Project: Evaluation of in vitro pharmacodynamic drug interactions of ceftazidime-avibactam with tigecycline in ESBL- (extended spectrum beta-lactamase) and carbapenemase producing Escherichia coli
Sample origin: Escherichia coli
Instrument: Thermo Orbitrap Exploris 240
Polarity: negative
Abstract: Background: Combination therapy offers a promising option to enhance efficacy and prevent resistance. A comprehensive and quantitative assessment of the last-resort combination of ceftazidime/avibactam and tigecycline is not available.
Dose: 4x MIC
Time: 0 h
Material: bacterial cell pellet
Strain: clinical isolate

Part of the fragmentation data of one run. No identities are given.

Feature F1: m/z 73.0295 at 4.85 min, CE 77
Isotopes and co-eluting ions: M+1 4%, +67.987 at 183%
MZ,Relative
73.030,100

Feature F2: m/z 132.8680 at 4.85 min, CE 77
MZ,Relative
66.010,12
85.098,2
132.868,100

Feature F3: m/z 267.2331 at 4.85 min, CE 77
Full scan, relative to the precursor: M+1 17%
MZ,Relative
66.090,15
135.032,30
262.902,18
267.232,100

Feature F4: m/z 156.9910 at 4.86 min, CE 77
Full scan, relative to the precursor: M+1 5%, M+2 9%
MZ,Relative
47.531,12
56.820,11
59.014,100
145.827,11

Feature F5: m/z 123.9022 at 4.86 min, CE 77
MZ,Relative
82.042,6
100.021,6
104.939,6
123.902,100

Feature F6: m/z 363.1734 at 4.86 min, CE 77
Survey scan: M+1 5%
MZ,Relative
72.009,8
94.060,6
105.029,7
127.160,7
153.065,41
170.092,100
237.298,7
277.793,8
328.328,8
353.276,7

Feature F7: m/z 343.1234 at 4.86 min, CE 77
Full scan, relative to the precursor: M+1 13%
MZ,Relative
50.999,7
64.929,6
66.010,24
128.998,7
133.016,33
150.043,100
170.093,8

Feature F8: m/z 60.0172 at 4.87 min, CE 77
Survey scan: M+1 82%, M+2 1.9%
MZ,Relative
60.017,100

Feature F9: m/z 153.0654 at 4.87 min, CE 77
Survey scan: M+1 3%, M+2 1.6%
MZ,Relative
78.840,35
85.022,33
109.076,95
135.380,40
153.066,100

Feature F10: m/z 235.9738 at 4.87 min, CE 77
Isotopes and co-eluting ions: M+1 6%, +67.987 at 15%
MZ,Relative
56.019,10
59.014,100
61.989,12
114.110,11
128.955,10
133.947,10

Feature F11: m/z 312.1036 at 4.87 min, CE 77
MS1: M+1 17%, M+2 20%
MZ,Relative
60.236,13
117.436,14
120.643,13
153.066,42
170.092,100

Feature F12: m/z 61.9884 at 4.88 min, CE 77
MZ,Relative
45.994,7
61.988,100

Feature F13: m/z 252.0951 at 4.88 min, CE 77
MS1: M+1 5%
MZ,Relative
67.986,5
72.009,11
76.940,5
102.889,5
153.066,44
170.092,100
225.226,5

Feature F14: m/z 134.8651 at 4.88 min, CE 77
MZ,Relative
44.933,2
87.023,2
94.110,2
134.866,100

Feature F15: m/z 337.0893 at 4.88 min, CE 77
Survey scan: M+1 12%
MZ,Relative
61.988,76
81.905,60
150.043,100
281.270,75

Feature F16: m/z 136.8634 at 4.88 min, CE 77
MZ,Relative
90.096,12
136.863,100

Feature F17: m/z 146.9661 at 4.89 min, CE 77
MZ,Relative
45.993,4
61.988,100

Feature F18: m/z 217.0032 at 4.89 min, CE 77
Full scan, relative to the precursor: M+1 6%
MZ,Relative
59.014,100
174.993,30
217.003,7

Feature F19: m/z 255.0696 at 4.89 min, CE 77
MZ,Relative
61.988,100
85.032,4

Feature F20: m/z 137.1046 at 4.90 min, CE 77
MZ,Relative
46.001,1
90.096,1
137.105,100

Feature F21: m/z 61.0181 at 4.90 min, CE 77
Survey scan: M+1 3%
MZ,Relative
61.018,100

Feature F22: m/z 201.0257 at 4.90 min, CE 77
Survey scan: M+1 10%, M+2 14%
MZ,Relative
59.014,100
157.035,7
201.026,5

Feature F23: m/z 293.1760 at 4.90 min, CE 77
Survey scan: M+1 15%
MZ,Relative
53.062,4
71.014,5
192.116,8
220.147,50
221.155,100
221.182,5
236.106,49

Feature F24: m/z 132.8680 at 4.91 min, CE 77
MZ,Relative
44.935,2
66.010,9
78.010,2
87.986,2
132.868,100

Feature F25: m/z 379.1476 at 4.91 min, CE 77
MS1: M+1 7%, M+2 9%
MZ,Relative
56.057,9
72.009,14
153.065,41
170.092,100
266.108,8
271.290,9

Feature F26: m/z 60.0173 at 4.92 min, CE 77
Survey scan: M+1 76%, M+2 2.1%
MZ,Relative
59.014,1
60.017,100

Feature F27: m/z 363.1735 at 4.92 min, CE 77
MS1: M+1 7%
MZ,Relative
58.077,4
59.920,4
72.009,11
88.861,4
109.076,7
153.066,49
170.092,100
214.195,4

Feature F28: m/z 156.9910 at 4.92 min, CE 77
MZ,Relative
59.014,100
61.184,14
110.737,12
112.769,10
122.251,11
124.780,11

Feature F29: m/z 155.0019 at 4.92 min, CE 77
MZ,Relative
43.259,99
52.766,94
53.283,99
53.763,100
70.755,90
71.752,94
72.421,89
125.107,90

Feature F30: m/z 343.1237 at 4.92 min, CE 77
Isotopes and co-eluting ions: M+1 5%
MZ,Relative
66.010,18
89.903,6
133.016,33
134.033,6
150.042,100
170.092,10

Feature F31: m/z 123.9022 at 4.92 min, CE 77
MZ,Relative
44.913,5
47.263,5
67.417,5
95.238,6
103.245,5
123.902,100

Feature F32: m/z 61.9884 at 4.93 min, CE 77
MZ,Relative
45.994,6
61.988,100

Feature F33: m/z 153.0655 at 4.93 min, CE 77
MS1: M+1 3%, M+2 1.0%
MZ,Relative
45.036,21
109.076,100
129.114,19
153.066,83

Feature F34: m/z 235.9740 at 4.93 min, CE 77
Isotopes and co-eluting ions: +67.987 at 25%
MZ,Relative
59.014,100
109.886,8
177.092,10
192.116,11

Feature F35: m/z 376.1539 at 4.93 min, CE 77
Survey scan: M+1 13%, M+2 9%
MZ,Relative
65.202,92
72.786,92
74.294,95
89.762,100

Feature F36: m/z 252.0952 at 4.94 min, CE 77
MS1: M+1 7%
MZ,Relative
51.427,5
53.495,5
55.600,5
72.009,12
153.066,48
170.092,100

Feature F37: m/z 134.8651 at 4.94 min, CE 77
MZ,Relative
42.901,1
45.953,2
134.866,100

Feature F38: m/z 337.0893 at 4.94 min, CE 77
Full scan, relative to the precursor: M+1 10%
MZ,Relative
61.989,100
89.075,32
152.046,30
227.788,33

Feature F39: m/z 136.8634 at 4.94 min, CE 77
MZ,Relative
46.002,8
107.843,4
125.870,4
136.863,100

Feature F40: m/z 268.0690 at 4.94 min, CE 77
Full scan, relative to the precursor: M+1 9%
MZ,Relative
72.525,16
153.066,66
170.092,100
225.368,17
226.156,28
245.485,17

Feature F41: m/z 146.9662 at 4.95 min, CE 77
MZ,Relative
61.989,100

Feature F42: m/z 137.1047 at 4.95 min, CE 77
MZ,Relative
45.041,1
46.002,1
73.063,1
90.096,1
137.105,100

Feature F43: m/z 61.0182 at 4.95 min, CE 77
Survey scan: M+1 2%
MZ,Relative
61.018,100

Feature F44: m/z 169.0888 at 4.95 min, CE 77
MZ,Relative
72.009,60
96.073,7
108.072,26
152.062,100
169.089,71

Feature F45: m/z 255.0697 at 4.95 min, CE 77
MZ,Relative
61.988,100

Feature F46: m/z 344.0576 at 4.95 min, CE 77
MZ,Relative
71.931,33
91.079,33
153.066,54
170.092,100

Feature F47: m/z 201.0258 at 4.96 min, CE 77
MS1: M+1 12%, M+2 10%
MZ,Relative
59.014,100
157.036,7
201.025,9

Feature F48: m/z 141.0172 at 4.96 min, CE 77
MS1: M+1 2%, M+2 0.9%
MZ,Relative
59.014,100

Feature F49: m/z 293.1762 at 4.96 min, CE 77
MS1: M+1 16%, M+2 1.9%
MZ,Relative
71.014,8
192.117,7
220.147,49
221.155,100
236.106,58
236.134,6

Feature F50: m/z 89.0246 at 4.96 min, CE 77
MZ,Relative
43.019,28
89.024,100

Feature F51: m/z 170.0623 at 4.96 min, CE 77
MZ,Relative
72.009,42
97.076,6
109.076,10
153.066,100

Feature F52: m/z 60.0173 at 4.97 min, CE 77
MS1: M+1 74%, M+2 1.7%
MZ,Relative
60.017,100

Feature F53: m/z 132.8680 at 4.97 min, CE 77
MZ,Relative
59.193,2
79.402,2
132.868,100

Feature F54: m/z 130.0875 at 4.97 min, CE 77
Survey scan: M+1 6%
MZ,Relative
40.276,2
130.088,100

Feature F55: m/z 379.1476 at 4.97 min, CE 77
MZ,Relative
72.009,15
87.971,6
93.881,6
98.014,6
109.141,7
153.066,42
162.100,6
170.092,100
315.252,6

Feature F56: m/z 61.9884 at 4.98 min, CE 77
MZ,Relative
45.994,7
61.988,100

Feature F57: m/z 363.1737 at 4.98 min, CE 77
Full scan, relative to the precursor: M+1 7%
MZ,Relative
72.009,9
153.066,34
170.092,100

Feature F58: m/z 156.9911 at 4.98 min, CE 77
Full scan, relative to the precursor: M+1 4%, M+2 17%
MZ,Relative
41.925,10
59.014,100
62.918,9
143.958,10

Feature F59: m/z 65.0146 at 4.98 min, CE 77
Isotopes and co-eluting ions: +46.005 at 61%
MZ,Relative
61.940,3
65.015,100

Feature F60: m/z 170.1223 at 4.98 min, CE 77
MZ,Relative
72.009,38
97.076,6
109.076,11
153.066,100

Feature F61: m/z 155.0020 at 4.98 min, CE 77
MZ,Relative
40.301,78
42.723,86
43.022,100
116.052,96

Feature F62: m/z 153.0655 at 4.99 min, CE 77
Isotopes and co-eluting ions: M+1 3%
MZ,Relative
96.987,21
109.076,100
120.053,21
153.066,79

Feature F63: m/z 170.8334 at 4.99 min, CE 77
MZ,Relative
72.009,23
73.007,6
73.013,30
109.076,9
110.079,10
153.066,18
154.069,100
170.834,20

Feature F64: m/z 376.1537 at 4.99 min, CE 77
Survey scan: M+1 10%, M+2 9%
MZ,Relative
71.375,92
72.802,92
96.488,87
116.183,73
152.777,80
170.093,100

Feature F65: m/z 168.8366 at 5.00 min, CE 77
MZ,Relative
72.009,48
96.072,7
108.072,20
131.984,4
152.062,100
168.837,21

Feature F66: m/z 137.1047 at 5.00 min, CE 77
MZ,Relative
46.002,1
90.096,1
137.105,100

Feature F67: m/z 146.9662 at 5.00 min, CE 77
MZ,Relative
45.994,4
61.988,100

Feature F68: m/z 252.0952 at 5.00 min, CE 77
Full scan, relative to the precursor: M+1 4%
MZ,Relative
69.937,6
72.009,15
97.076,5
153.065,54
158.142,5
170.092,100
227.120,5

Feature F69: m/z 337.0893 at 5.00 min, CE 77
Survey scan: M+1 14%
MZ,Relative
61.989,100
98.137,28
226.911,27
237.854,33

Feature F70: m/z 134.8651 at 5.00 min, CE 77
MZ,Relative
53.859,2
91.369,2
101.596,2
111.200,2
134.866,100

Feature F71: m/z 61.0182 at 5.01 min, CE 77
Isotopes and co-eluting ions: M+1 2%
MZ,Relative
61.018,100

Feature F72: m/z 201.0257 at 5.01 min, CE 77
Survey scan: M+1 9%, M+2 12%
MZ,Relative
59.014,100
157.036,6
201.026,5

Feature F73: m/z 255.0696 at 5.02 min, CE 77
MZ,Relative
52.323,5
61.988,100
63.138,4
64.497,4
83.156,5
137.392,4
144.770,4
148.664,4

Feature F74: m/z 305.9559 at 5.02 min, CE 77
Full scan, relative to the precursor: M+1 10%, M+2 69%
MZ,Relative
72.009,100
132.097,36
134.875,44
153.066,71
159.829,41
170.091,89
269.979,96

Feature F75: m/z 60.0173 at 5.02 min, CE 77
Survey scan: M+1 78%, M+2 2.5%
MZ,Relative
60.017,100

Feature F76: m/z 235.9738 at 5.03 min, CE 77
MZ,Relative
59.014,100
74.606,10
94.139,11
109.062,9

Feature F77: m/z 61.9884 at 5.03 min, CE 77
MZ,Relative
45.994,6
61.988,100

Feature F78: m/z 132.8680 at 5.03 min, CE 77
MZ,Relative
42.414,2
50.821,2
60.982,2
87.300,2
93.186,2
132.868,100

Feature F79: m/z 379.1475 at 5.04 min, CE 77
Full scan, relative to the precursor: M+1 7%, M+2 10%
MZ,Relative
72.009,14
153.066,50
170.092,100
210.258,10
364.330,12

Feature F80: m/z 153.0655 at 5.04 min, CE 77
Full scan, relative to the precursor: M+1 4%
MZ,Relative
66.615,25
69.007,29
109.076,94
153.066,100

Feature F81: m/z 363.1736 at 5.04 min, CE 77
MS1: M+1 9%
MZ,Relative
58.988,5
65.053,6
72.009,7
153.066,44
170.092,100
264.774,5

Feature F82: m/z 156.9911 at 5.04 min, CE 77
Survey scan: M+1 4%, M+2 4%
MZ,Relative
59.014,100
66.902,8
94.970,8
112.923,11

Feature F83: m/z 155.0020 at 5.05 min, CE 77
MZ,Relative
135.784,100

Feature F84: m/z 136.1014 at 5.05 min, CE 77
MZ,Relative
42.810,6
47.403,7
52.321,7
55.735,6
136.101,100

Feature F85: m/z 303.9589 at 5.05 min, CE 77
MZ,Relative
72.009,85
153.066,66
170.092,100
190.943,40
267.981,72

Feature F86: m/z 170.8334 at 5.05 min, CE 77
MZ,Relative
72.009,10
73.012,17
97.075,10
153.066,13
154.069,100
170.833,50

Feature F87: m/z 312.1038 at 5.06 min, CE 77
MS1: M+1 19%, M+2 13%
MZ,Relative
53.209,15
53.686,15
63.875,14
68.649,14
97.503,20
104.686,14
108.428,16
153.066,41
170.092,100
275.685,17

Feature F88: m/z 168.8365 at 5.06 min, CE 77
MZ,Relative
72.009,42
96.073,16
108.072,13
152.062,100
168.837,29

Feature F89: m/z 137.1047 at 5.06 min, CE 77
MZ,Relative
90.096,1
137.105,100

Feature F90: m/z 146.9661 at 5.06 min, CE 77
MZ,Relative
45.994,5
61.988,100

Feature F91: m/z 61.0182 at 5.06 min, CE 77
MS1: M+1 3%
MZ,Relative
61.018,100

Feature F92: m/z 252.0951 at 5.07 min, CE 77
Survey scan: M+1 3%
MZ,Relative
70.447,9
72.009,22
87.564,8
153.066,63
170.092,100

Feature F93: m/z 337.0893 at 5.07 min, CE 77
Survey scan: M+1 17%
MZ,Relative
54.911,51
58.714,49
61.988,100
63.220,52
121.057,43

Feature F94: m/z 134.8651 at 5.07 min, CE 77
MZ,Relative
40.662,2
68.679,2
78.402,2
131.631,2
134.866,100

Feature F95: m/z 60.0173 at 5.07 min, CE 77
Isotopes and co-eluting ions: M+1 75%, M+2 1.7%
MZ,Relative
60.017,100

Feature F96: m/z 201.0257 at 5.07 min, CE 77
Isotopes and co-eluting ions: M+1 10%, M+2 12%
MZ,Relative
59.014,100
157.036,5
201.026,6

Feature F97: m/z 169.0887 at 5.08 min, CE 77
MZ,Relative
46.074,13
72.009,83
108.072,26
152.062,100
169.088,87

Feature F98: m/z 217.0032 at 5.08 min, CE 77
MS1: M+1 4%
MZ,Relative
59.014,100
174.993,30
217.002,6

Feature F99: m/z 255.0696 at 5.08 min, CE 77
MZ,Relative
61.989,100
63.899,6
155.083,6

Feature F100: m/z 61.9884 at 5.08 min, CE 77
MZ,Relative
45.994,6
61.988,100

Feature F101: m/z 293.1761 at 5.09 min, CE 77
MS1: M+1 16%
MZ,Relative
71.014,6
192.117,5
220.147,49
221.155,100
236.106,68
236.134,5
293.179,4

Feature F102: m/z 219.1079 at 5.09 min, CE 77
MZ,Relative
101.018,5
107.904,4
128.927,5
137.105,100

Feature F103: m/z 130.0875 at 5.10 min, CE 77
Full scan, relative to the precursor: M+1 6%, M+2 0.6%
MZ,Relative
84.082,1
130.088,100

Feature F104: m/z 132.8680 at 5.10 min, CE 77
MZ,Relative
47.465,3
47.845,2
48.761,2
53.985,2
88.737,2
132.868,100

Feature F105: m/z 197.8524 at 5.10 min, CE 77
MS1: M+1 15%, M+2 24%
MZ,Relative
54.901,7
61.988,100
68.806,8
74.367,9
79.168,8
147.348,8

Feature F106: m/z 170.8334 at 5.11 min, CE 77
MZ,Relative
72.009,16
73.013,13
154.069,39
170.834,100

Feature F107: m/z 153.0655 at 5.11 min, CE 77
MZ,Relative
41.999,45
58.086,47
109.076,100
153.066,88

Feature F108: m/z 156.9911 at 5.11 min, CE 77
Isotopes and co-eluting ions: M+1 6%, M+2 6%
MZ,Relative
43.059,10
49.059,8
59.014,100

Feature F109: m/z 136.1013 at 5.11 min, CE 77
MZ,Relative
41.878,4
46.520,4
49.244,4
54.960,4
57.709,4
70.044,4
119.679,4
136.101,100

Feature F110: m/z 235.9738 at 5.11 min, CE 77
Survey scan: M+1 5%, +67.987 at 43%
MZ,Relative
59.014,100
91.861,9
168.218,9
192.115,13

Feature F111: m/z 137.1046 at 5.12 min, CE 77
MZ,Relative
90.096,1
137.105,100

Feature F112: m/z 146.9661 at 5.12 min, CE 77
MZ,Relative
45.994,5
61.988,100

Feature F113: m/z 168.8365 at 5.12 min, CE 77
MZ,Relative
72.009,60
152.063,94
168.836,100

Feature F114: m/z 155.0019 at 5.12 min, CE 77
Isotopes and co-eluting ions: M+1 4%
MZ,Relative
47.012,90
91.046,95
129.263,100

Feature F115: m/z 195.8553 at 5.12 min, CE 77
MZ,Relative
59.659,9
61.988,100
64.604,8
66.203,7
74.033,8
104.258,10
137.583,9
163.081,9

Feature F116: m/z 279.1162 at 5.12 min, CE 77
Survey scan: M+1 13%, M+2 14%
MZ,Relative
59.014,21
74.997,9
137.105,100
237.107,12
279.119,13

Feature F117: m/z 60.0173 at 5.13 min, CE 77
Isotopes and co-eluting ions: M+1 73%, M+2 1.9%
MZ,Relative
60.017,100

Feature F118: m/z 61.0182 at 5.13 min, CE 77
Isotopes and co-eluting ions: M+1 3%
MZ,Relative
61.018,100
